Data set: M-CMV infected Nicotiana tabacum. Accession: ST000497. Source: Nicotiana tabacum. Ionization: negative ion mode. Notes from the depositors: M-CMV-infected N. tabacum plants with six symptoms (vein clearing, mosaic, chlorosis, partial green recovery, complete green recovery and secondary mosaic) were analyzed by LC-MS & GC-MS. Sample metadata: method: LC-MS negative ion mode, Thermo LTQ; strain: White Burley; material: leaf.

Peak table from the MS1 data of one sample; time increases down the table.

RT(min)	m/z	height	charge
6.13	898.6	2.4e3	-
6.13	599.4	1.7e3	-
6.14	637.6	4.2e3	-
6.14	855.6	2.1e3	1
6.14	515.8	1.1e3	-
6.14	620.7	9.3e2	-
6.14	355.1	3.3e3	-
6.14	912.5	3.3e3	-
6.14	849.4	2.5e3	-
6.14	899.9	2.3e3	-
6.14	853.6	2.1e3	-
6.14	911.5	1.9e3	-
6.14	675.6	1.9e3	-
6.14	607.8	1.8e3	-
6.14	390.2	1.7e3	-
6.14	678.9	1.6e3	-
6.14	753.8	1.5e3	-
6.14	671.8	1.2e3	-
6.14	305.4	1.2e3	-
6.14	482.6	8.5e2	-
6.15	873.0	3.0e3	-
6.15	669.6	2.7e3	-
6.15	663.9	2.5e3	-
6.15	337.5	2.2e3	-
6.15	495.6	2.0e3	-
6.15	577.4	2.0e3	-
6.15	383.4	1.3e3	-
6.15	189.1	1.2e3	-
6.15	656.7	8.7e2	-
6.16	667.6	4.1e3	-
6.16	607.4	2.2e3	-
6.16	735.7	2.0e3	-
6.16	955.8	1.5e3	-
6.16	439.7	1.5e3	-
6.16	903.5	1.5e3	-
6.16	707.7	1.4e3	-
6.16	596.6	1.2e3	-
6.16	547.5	1.2e3	-
6.16	300.4	1.1e3	-
6.16	270.4	9.4e2	-
6.16	568.8	8.9e2	-
6.17	183.1	3.6e3	-
6.17	942.8	2.8e3	-
6.17	925.3	2.5e3	-
6.17	397.5	2.2e3	-
6.17	793.7	2.2e3	-
6.17	724.6	1.4e3	-
6.17	968.5	1.2e3	-
6.17	957.4	1.2e3	-
6.17	929.6	1.1e3	-
6.17	650.4	9.9e2	-
6.17	443.4	9.7e2	-
6.17	983.6	9.1e2	-
6.17	864.2	7.9e2	-
6.18	106.6	3.8e3	-
6.18	829.7	2.3e3	-
6.18	353.1	1.7e3	-
6.18	805.4	1.4e3	-
6.18	951.6	1.1e3	-
6.18	451.6	9.4e2	-
6.18	795.3	2.1e3	-
6.18	271.4	1.4e3	-
6.18	521.7	1.2e3	-
6.18	766.6	9.7e2	-
6.18	801.6	9.6e2	-
6.19	282.7	2.7e3	-
6.19	356.3	2.6e3	-
6.19	651.7	1.8e3	-
6.19	927.6	1.1e3	-
6.19	191.2	1.1e3	-
6.19	902.9	9.3e2	-
6.19	955.5	8.9e2	-
6.19	443.8	8.5e2	-
6.19	770.5	7.5e2	-
6.20	280.5	4.3e3	-
6.20	942.1	2.5e3	-
6.20	219.2	2.3e3	-
6.20	355.3	2.1e3	-
6.20	967.2	1.9e3	-
6.20	920.5	1.7e3	1
6.20	855.2	1.5e3	-
6.20	190.3	1.3e3	-
6.20	904.9	1.1e3	-
6.20	918.9	8.0e2	-
6.20	896.3	3.3e3	-
6.20	777.4	3.0e3	-
6.20	806.5	2.6e3	1
6.20	849.3	2.5e3	1
6.20	890.6	2.4e3	-
6.20	871.0	2.2e3	-
6.20	698.8	1.8e3	-
6.20	672.9	1.7e3	-
6.20	797.9	1.6e3	-
6.20	648.7	1.6e3	-
6.20	901.6	1.5e3	-
6.20	505.6	1.4e3	-
6.20	506.4	1.2e3	-
6.20	810.7	1.1e3	-
6.20	802.7	9.9e2	-
6.20	635.1	8.3e2	-
6.20	554.6	7.4e2	-
6.20	812.7	7.0e2	-
6.20	465.2	6.1e2	-
6.20	203.1	5.6e2	-
6.21	133.0	4.4e3	-
6.21	861.4	3.5e3	-
6.21	668.7	3.1e3	-
6.21	870.3	2.9e3	-
6.21	641.7	2.8e3	-
6.21	381.4	2.7e3	-
6.21	392.1	2.4e3	-
6.21	369.4	2.0e3	-
6.21	125.1	2.0e3	-
6.21	712.6	1.4e3	-
6.21	429.3	1.3e3	-
6.21	926.2	1.2e3	-
6.21	413.0	1.1e3	-
6.21	678.0	9.9e2	-
6.21	929.3	8.6e2	-
6.21	903.9	6.7e2	-
6.21	268.5	5.8e2	-
6.21	612.3	5.2e2	-
6.21	463.5	5.2e2	-
6.22	367.3	4.3e3	1
6.22	890.1	4.1e3	-
6.22	666.7	3.7e3	-
6.22	941.5	3.5e3	-
6.22	888.3	3.5e3	-
6.22	889.3	3.4e3	-
6.22	740.7	3.4e3	-
6.22	702.7	3.4e3	-
6.22	391.0	2.5e3	-
6.22	742.6	2.3e3	-
6.22	744.7	2.3e3	-
6.22	751.6	2.2e3	-
6.22	420.6	2.1e3	-
6.22	610.9	2.0e3	-
6.22	153.1	1.9e3	-
6.22	415.3	1.9e3	-
6.22	753.4	1.8e3	-
6.22	721.7	1.6e3	-
6.22	697.8	1.6e3	-
6.22	382.7	1.6e3	-
6.22	917.5	1.6e3	-
6.22	649.9	1.5e3	-
6.22	726.9	1.5e3	-
6.22	892.5	1.4e3	-
6.22	387.0	1.3e3	-
6.22	198.3	1.1e3	-
6.22	434.7	9.8e2	-
6.22	555.5	8.1e2	-
6.22	980.7	7.8e2	-
6.22	949.6	7.5e2	-
6.22	642.8	4.2e3	-
6.22	844.8	4.0e3	-
6.22	326.7	3.7e3	-
6.22	867.4	3.3e3	1
6.22	325.4	3.2e3	-
6.22	681.7	3.2e3	-
6.22	595.6	2.9e3	-
6.22	493.6	2.6e3	-
6.22	803.7	2.4e3	-
6.22	726.3	1.9e3	-
6.22	727.5	1.7e3	-
6.22	389.6	1.5e3	-
6.22	882.5	1.4e3	-
6.22	906.4	1.3e3	-
6.22	989.6	1.3e3	-
6.22	215.2	1.2e3	-
6.22	930.5	1.2e3	-
6.22	984.6	1.2e3	-
6.22	462.5	1.0e3	-
6.22	964.4	9.3e2	-
6.22	950.8	8.9e2	-
6.22	796.7	8.6e2	-
6.22	586.4	8.4e2	-
6.22	633.4	7.7e2	-
6.23	775.3	4.3e3	-
6.23	780.6	4.0e3	-
6.23	732.8	3.6e3	-
6.23	746.9	3.5e3	-
6.23	863.3	2.5e3	-
6.23	794.8	2.2e3	-
6.23	734.7	1.8e3	-
6.23	523.5	1.7e3	1
6.23	857.5	1.6e3	-
6.23	265.2	1.6e3	-
6.23	911.2	1.5e3	-
6.23	957.7	1.5e3	-
6.23	969.7	1.5e3	-
6.23	456.2	1.4e3	-
6.23	393.0	1.4e3	-
6.23	856.2	1.4e3	-
6.23	235.3	1.3e3	-
6.23	421.3	1.2e3	-
6.23	809.9	1.2e3	-
6.23	884.4	1.2e3	-
6.23	394.1	1.1e3	-
6.23	755.6	7.7e2	-
6.24	831.1	4.2e3	-
